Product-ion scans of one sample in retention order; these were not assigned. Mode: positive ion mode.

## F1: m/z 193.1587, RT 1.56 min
strong [>30%]: [119.086, 133.101, 135.117, 175.148]
medium [5-30%]: [69.070, 83.050, 95.086, 109.101, 137.096, 193.159]

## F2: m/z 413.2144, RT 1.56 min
strong [>30%]: [413.215]
medium [5-30%]: [203.053]
weak [<5%]: [185.042, 201.037, 204.056]

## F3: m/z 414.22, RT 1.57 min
strong [>30%]: [203.053, 414.218]
weak [<5%]: [185.042, 201.037, 204.056]

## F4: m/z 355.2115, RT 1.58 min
strong [>30%]: [83.050, 109.101, 127.039, 137.096]
medium [5-30%]: [69.034, 81.070, 85.029, 95.086, 135.117, 155.106]

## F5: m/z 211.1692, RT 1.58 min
strong [>30%]: [69.070, 95.086, 107.086, 109.101, 119.086, 133.101, 135.117, 137.060, 175.148, 193.159]

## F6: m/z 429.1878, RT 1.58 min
strong [>30%]: [64.077, 64.080, 98.976, 158.996, 267.127, 285.138]
medium [5-30%]: [177.007, 203.052, 285.043, 309.139]

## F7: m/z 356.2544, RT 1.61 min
strong [>30%]: [114.092]
medium [5-30%]: [85.065, 96.081, 113.060, 131.118, 190.122, 208.133, 227.175, 244.202]

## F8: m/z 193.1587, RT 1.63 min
strong [>30%]: [69.070, 81.070, 83.050, 95.086, 109.101, 119.086, 133.101, 135.117, 175.148, 193.159]

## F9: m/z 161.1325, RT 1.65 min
strong [>30%]: [119.086, 161.132]
medium [5-30%]: [55.055, 105.070, 120.089, 133.101]

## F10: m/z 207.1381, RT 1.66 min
strong [>30%]: [95.086, 123.081, 149.096]
medium [5-30%]: [67.055, 107.086, 119.086, 121.101, 161.132, 189.127, 207.138]

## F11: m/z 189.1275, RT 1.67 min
strong [>30%]: [189.127]
medium [5-30%]: [105.070, 119.086, 133.101, 147.080, 147.117, 156.093, 161.132, 171.117, 174.104]

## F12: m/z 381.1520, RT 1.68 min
strong [>30%]: [381.151]
weak [<5%]: [149.830, 177.830, 220.747, 266.093, 295.732]

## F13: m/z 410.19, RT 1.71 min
strong [>30%]: [410.186]
medium [5-30%]: [247.130, 285.093]
weak [<5%]: [203.053, 229.120, 248.135, 267.116, 309.128, 327.138, 335.144]

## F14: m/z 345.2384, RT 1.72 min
strong [>30%]: [114.092, 228.159]
medium [5-30%]: [96.081, 132.102, 227.175, 245.186, 327.228]
weak [<5%]: [55.055, 115.095]

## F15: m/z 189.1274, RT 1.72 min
strong [>30%]: [156.093, 171.117, 189.127]
medium [5-30%]: [105.070, 119.086, 145.101, 147.080, 147.117, 159.116, 174.104]

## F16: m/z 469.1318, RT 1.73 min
strong [>30%]: [317.084, 469.132]
medium [5-30%]: [65.055, 175.036, 229.069, 318.088, 337.089]
weak [<5%]: [65.059]

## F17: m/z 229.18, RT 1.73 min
strong [>30%]: [121.101, 123.117, 175.148]
medium [5-30%]: [81.070, 95.086, 107.086, 119.086, 133.101, 135.117, 137.132]

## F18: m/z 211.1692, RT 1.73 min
strong [>30%]: [71.050, 95.086, 121.101, 123.117, 135.117]
medium [5-30%]: [69.071, 81.070, 109.101, 133.101, 175.148]

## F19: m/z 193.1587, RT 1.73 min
strong [>30%]: [109.101, 119.086, 121.101, 133.101, 135.117, 175.148, 193.159]
medium [5-30%]: [95.086, 107.086, 137.096]

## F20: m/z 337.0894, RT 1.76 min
strong [>30%]: [175.036, 185.042, 337.089]
medium [5-30%]: [63.885, 305.062]

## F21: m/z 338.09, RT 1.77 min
strong [>30%]: [175.036, 185.042, 338.093]
medium [5-30%]: [176.040, 186.045, 213.033, 237.034, 249.033, 263.049, 291.044]

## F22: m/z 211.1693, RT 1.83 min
strong [>30%]: [83.086, 95.086, 109.101, 121.101, 123.117, 135.117, 175.148]
medium [5-30%]: [55.055, 81.070, 119.086]

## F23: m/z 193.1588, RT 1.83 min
strong [>30%]: [95.086, 109.101, 119.086, 121.101, 133.101, 135.117, 137.096, 175.148, 193.159]
medium [5-30%]: [107.086]

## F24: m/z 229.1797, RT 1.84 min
strong [>30%]: [109.101, 121.101, 123.117, 135.117, 175.148]
medium [5-30%]: [81.070, 95.086, 119.086, 133.101, 137.132]

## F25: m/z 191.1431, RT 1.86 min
strong [>30%]: [191.143]
medium [5-30%]: [69.034, 83.050, 107.086, 121.101, 133.101, 135.081, 149.132, 173.133]
weak [<5%]: [147.117]

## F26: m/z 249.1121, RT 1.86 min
strong [>30%]: [131.086, 159.080, 187.075, 204.078, 249.112]
medium [5-30%]: [129.070, 157.065, 161.096, 189.091, 231.101]

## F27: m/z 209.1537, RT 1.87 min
strong [>30%]: [107.086, 121.101, 135.117, 151.112, 191.143]
medium [5-30%]: [83.050, 95.086, 133.101, 149.133, 209.153]

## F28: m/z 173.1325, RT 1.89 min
strong [>30%]: [131.086, 173.132]
medium [5-30%]: [145.101, 158.109]
weak [<5%]: [105.070, 117.070, 119.086, 132.089, 143.085, 144.093]

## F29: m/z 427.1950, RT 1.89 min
strong [>30%]: [427.194]
medium [5-30%]: [247.130]
weak [<5%]: [98.976, 99.045, 167.107, 203.052, 207.099, 248.133, 265.111, 265.141]

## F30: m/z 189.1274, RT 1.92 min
strong [>30%]: [147.117, 171.117, 189.127]
medium [5-30%]: [64.072, 119.086, 144.947, 145.101, 147.081, 156.093, 159.117]

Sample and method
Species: Euphorbiaceae
Acquired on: Q-Exactive Plus
Study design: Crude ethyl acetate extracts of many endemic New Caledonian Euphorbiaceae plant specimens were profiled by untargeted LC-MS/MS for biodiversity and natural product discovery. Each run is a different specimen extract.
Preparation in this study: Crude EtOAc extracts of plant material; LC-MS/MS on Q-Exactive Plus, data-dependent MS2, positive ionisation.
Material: plant crude extract
Extract: ethyl acetate
Method: Q-Exactive Plus, ddMS2, positive mode
Setting: New Caledonia
Data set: New Caledonian Euphorbiaceae part2
Accession: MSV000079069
